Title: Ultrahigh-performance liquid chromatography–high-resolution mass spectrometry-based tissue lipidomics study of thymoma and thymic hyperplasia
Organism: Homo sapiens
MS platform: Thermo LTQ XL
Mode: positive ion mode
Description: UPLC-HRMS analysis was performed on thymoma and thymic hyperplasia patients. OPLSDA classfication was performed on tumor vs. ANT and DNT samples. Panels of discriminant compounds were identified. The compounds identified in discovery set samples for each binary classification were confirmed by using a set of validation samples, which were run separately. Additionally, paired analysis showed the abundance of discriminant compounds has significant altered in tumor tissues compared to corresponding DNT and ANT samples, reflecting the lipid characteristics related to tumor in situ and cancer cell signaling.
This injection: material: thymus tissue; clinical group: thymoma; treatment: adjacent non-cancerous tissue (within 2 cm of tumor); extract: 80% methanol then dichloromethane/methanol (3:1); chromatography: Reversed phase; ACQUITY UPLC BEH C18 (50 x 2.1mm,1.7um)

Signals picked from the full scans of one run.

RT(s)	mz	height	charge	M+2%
56	572.369	3.7e4	1	-
56	312.325	3.5e4	-	-
56	371.362	2.4e4	-	-
56	428.335	2.2e4	-	-
56	376.318	2.2e4	1	-
56	427.424	1.7e4	-	-
56	530.307	1.7e4	-	-
56	980.616	1.6e4	-	-
56	658.507	1.6e4	1	-
56	702.532	1.4e4	-	-
56	707.661	1.3e4	-	-
56	836.601	1.1e4	-	-
56	681.647	9.5e3	-	-
56	456.367	7.9e3	-	-
56	500.392	7.8e3	-	-
57	374.302	3.4e4	1	-
57	425.408	2.2e4	-	-
57	344.315	2.0e4	-	-
57	594.374	1.8e4	-	-
57	614.480	1.7e4	-	-
57	344.351	1.1e4	-	-
57	1006.633	1.0e4	1	-
57	706.463	7.1e3	-	-
58	278.247	1.0e4	-	-
58	452.392	9.4e3	-	-
58	957.589	8.6e3	-	-
58	620.390	7.0e3	-	-
58	600.285	6.0e3	-	-
59	513.385	3.1e4	-	-
59	570.455	3.0e4	1	-
59	548.368	2.3e4	-	-
59	666.431	2.0e4	-	-
59	1009.621	1.8e4	1	-
59	704.446	1.1e4	1	-
59	975.637	9.6e3	-	-
59	468.328	8.5e3	-	-
59	348.289	8.0e3	-	-
59	450.318	7.7e3	-	-
59	622.404	7.1e3	-	-
59	1001.652	6.8e3	-	-
59	297.082	6.6e3	-	-
59	552.303	5.1e3	-	-
60	446.419	6.4e4	1	-
60	526.429	3.4e4	1	-
60	508.434	3.2e4	1	-
60	429.403	3.1e4	1	-
60	384.346	2.9e4	-	-
60	463.376	2.8e4	-	-
60	408.367	2.6e4	-	-
60	959.606	2.3e4	1	-
60	550.269	1.7e4	-	-
60	319.284	1.4e4	-	-
60	254.248	5.8e3	-	-
60	665.447	5.3e3	-	-
61	312.362	6.9e4	1	-
61	364.341	5.5e4	1	-
61	482.403	3.7e4	1	-
61	390.312	1.1e4	-	-
61	435.369	1.0e4	-	-
61	636.420	1.0e4	-	-
61	510.319	5.6e3	-	-
61	120.078	4.8e3	-	-
61	522.275	4.2e3	-	-
61	865.598	4.1e3	-	-
61	692.446	3.8e3	-	-
61	306.299	3.7e3	-	-
61	462.294	2.9e3	-	-
62	438.377	7.1e4	1	-
62	275.258	3.0e4	-	-
62	320.315	2.2e4	-	-
62	401.409	2.1e4	1	-
62	466.409	8.8e3	-	-
62	338.341	7.0e3	-	-
62	622.502	6.2e3	-	-
63	430.272	9.3e3	-	-
63	799.553	6.2e3	2	-
63	662.436	5.5e3	-	-
63	804.599	4.7e3	-	-
63	198.648	4.7e3	-	-
63	434.244	3.2e3	-	-
64	559.517	6.1e4	1	-
64	297.289	4.7e4	1	-
64	484.303	2.4e4	1	-
64	422.382	9.5e3	-	-
64	777.542	8.1e3	2	-
64	456.288	7.0e3	-	-
64	760.574	6.8e3	-	-
64	429.367	5.0e3	-	-
64	821.568	4.8e3	-	-
64	305.247	3.5e3	-	-
64	530.210	2.8e3	-	-
64	442.344	2.8e3	-	-
65	650.437	5.6e4	1	-
65	325.320	3.3e4	1	-
65	378.357	2.9e4	1	28
65	467.277	2.5e4	1	-
65	103.111	1.8e4	-	-
65	672.522	1.1e4	1	-
65	196.765	1.1e4	-	-
65	755.527	9.7e3	2	-
65	716.549	8.8e3	1	-
65	537.147	8.2e3	-	-
65	495.413	8.1e3	-	-
65	358.383	6.1e3	-	-
65	385.350	4.1e3	-	-
65	678.431	4.1e3	-	-
65	694.427	3.0e3	-	-
66	808.567	2.8e4	1	-
66	526.311	1.6e4	1	-
66	711.500	1.3e4	2	-
66	482.359	1.2e4	-	-
66	333.299	1.1e4	-	-
66	532.336	9.5e3	1	-
66	298.346	9.5e3	-	-
66	437.343	9.2e3	-	-
66	733.514	8.6e3	2	-
66	676.451	8.6e3	1	-
66	438.296	7.9e3	-	-
66	508.373	5.2e3	-	-
66	186.148	4.5e3	-	-
66	834.582	4.1e3	-	-
66	510.352	4.1e3	-	-
66	428.371	3.9e3	-	-
66	822.548	3.6e3	-	-
66	860.523	2.9e3	-	-
66	156.149	2.9e3	-	-
67	628.497	1.7e4	1	-
67	689.488	1.4e4	2	-
67	337.329	9.3e3	-	-
67	824.560	6.5e3	1	-
67	388.392	5.2e3	-	-
67	125.070	3.6e3	-	-
68	427.424	2.8e4	1	-
68	372.231	1.7e4	-	-
68	667.476	1.3e4	2	-
68	645.463	1.2e4	2	-
68	477.346	9.2e3	-	-
68	574.407	8.8e3	-	-
68	532.396	5.3e3	-	-
68	395.361	4.8e3	-	-
68	379.000	4.4e3	-	-
68	205.074	3.3e3	-	-
68	212.200	2.9e3	-	-
68	259.965	2.8e3	-	-
69	116.143	2.8e4	-	-
69	270.315	2.3e4	1	-
69	584.470	1.4e4	1	-
69	638.400	9.8e3	1	-
69	806.550	9.5e3	1	-
69	558.353	7.7e3	1	-
69	143.154	7.5e3	-	-
69	240.180	4.3e3	-	-
69	221.060	4.3e3	-	-
69	846.544	3.8e3	-	-
70	374.362	6.8e4	-	-
70	145.169	5.8e4	-	-
70	436.341	5.6e4	-	-
70	380.336	4.4e4	1	-
70	544.361	4.0e4	1	-
70	408.367	3.7e4	1	-
70	139.122	2.2e4	-	-
70	623.450	1.8e4	2	-
70	601.437	1.8e4	1	-
70	540.444	1.6e4	1	-
70	324.216	1.3e4	-	-
70	480.424	4.8e3	-	-
70	262.238	4.3e3	-	-
71	250.956	3.8e4	-	-
71	496.418	1.9e4	1	-
71	452.393	1.8e4	1	-
71	579.424	1.7e4	2	-
71	622.405	1.6e4	1	-
71	372.346	1.4e4	-	-
71	103.122	1.0e4	-	-
71	422.345	9.3e3	-	-
71	601.938	6.0e3	2	-
71	194.060	3.5e3	-	-
72	502.387	6.3e4	1	-
72	516.366	3.1e4	1	-
72	393.205	1.7e4	-	-
72	557.411	1.2e4	-	-
72	399.320	6.5e3	-	-
72	444.377	5.1e3	-	-
72	832.561	3.3e3	-	-
73	474.356	3.8e4	1	-
73	488.335	1.1e4	-	-
73	550.384	8.3e3	1	-
73	439.319	4.3e3	-	-
73	476.214	4.1e3	-	-
73	273.290	3.6e3	-	-
73	300.201	3.6e3	-	-
74	448.184	3.0e4	1	11
74	371.100	2.1e4	-	-
74	230.247	1.7e4	-	-
74	328.320	9.2e3	-	-
74	535.397	6.5e3	2	-
74	472.355	5.8e3	-	-
74	398.434	5.3e3	-	-
74	732.477	4.2e3	-	-
74	227.211	4.0e3	-	-
